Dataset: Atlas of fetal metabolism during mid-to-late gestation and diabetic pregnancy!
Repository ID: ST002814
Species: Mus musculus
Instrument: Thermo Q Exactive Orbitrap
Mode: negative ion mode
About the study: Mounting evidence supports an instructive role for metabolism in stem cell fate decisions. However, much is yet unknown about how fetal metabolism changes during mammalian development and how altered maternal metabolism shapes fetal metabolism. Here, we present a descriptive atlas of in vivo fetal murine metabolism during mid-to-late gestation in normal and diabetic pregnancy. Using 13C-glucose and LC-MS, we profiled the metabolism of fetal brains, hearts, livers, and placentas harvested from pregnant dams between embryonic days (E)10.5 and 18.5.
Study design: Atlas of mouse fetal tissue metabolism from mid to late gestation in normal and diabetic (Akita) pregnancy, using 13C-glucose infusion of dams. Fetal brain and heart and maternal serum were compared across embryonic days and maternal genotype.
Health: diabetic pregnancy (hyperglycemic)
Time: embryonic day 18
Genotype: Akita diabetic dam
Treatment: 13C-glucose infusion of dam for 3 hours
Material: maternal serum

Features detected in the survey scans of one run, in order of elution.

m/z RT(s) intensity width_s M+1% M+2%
346.870 1130 1.9e4 61 - -
94.982 1130 1.7e4 32 - -
335.898 1130 1.5e4 83 - -
182.988 1133 9.2e4 36 - -
572.765 1133 1.8e4 133 - -
325.183 1133 1.7e4 172 - -
424.850 1133 1.5e4 61 - -
604.759 1133 1.5e4 100 - -
332.900 1137 6.2e4 101 - -
490.804 1137 2.3e4 83 - -
295.906 1137 1.9e4 101 - -
449.832 1137 1.9e4 75 - -
416.840 1140 3.8e5 133 - -
266.928 1140 1.0e5 122 - -
272.921 1140 9.0e4 115 - -
322.894 1140 2.3e4 136 - -
379.855 1140 2.2e4 90 - -
94.969 1140 2.1e4 50 - -
570.771 1140 1.9e4 136 - -
487.801 1140 1.6e4 90 - -
356.903 1140 1.5e4 100 - -
522.804 1144 7.7e4 122 - -
388.866 1144 4.9e4 129 - -
372.892 1144 4.9e4 97 - -
454.837 1144 4.5e4 126 - -
277.924 1144 2.9e4 86 - -
438.863 1144 2.7e4 97 - -
264.907 1144 2.5e4 104 - -
229.934 1144 2.3e4 111 - -
494.830 1144 2.1e4 122 - -
371.868 1144 1.9e4 72 - -
484.848 1144 1.9e4 86 - -
479.814 1144 1.5e4 79 - -
330.879 1144 1.5e4 90 - -
116.927 1148 7.1e4 61 - -
408.853 1148 5.8e4 75 - -
628.768 1148 4.9e4 111 - -
394.858 1148 4.5e4 143 - -
347.884 1148 3.7e4 68 - -
328.887 1148 3.7e4 147 - -
562.797 1148 3.4e4 115 - -
306.921 1148 3.2e4 101 - -
366.887 1148 3.1e4 100 - -
184.953 1148 2.5e4 75 - -
856.671 1148 2.3e4 115 - -
100.996 1148 2.3e4 32 - -
457.819 1148 2.0e4 104 - -
473.810 1148 1.8e4 111 - -
351.872 1148 1.6e4 133 - -
422.842 1148 1.5e4 97 - -
440.859 1151 7.3e4 83 - -
355.871 1151 5.4e4 90 - -
506.830 1151 4.6e4 83 - -
375.868 1151 4.0e4 83 - -
450.828 1151 2.4e4 126 - -
378.884 1151 2.2e4 104 - -
368.866 1151 1.9e4 79 - -
370.871 1151 1.6e4 76 - -
334.895 1155 3.4e5 94 - -
400.866 1155 2.5e5 86 5 -
312.913 1155 1.5e5 101 - -
456.833 1155 1.2e5 129 - -
500.822 1155 4.6e4 122 - -
448.834 1155 3.2e4 115 - -
367.880 1155 3.2e4 50 - -
382.861 1155 3.0e4 143 - -
184.951 1155 2.9e4 275 - -
482.820 1155 2.4e4 90 - -
389.858 1155 2.4e4 100 - -
548.791 1155 2.3e4 111 - -
612.794 1155 2.2e4 79 - -
426.853 1155 2.2e4 118 - -
556.792 1155 1.9e4 97 - -
432.857 1155 1.7e4 104 - -
230.935 1155 1.6e4 107 - -
554.796 1155 1.5e4 101 - -
294.902 1158 4.2e5 104 - -
200.956 1158 1.4e5 262 - -
318.887 1158 2.8e4 61 - -
268.923 1158 2.5e4 90 - -
426.832 1158 2.4e4 72 - -
456.858 1158 1.9e4 136 - -
338.883 1158 1.7e4 79 - -
399.852 1158 1.7e4 57 - -
582.778 1158 1.6e4 107 - -
840.696 1158 1.6e4 72 - -
292.907 1162 2.5e4 122 - -
433.834 1162 2.0e4 86 - -
100.988 1162 1.7e4 47 - -
734.732 1162 1.5e4 58 - -
182.938 1166 8.3e4 25 - -
224.915 1166 3.4e4 278 - -
429.835 1166 2.6e4 93 - -
384.841 1166 2.4e4 129 - -
189.941 1166 2.1e4 147 - -
421.848 1166 1.8e4 54 - -
183.031 1169 6.1e4 43 - -
381.871 1169 2.1e4 72 - -
465.806 1169 1.6e4 111 - -
543.787 1169 1.5e4 79 - -
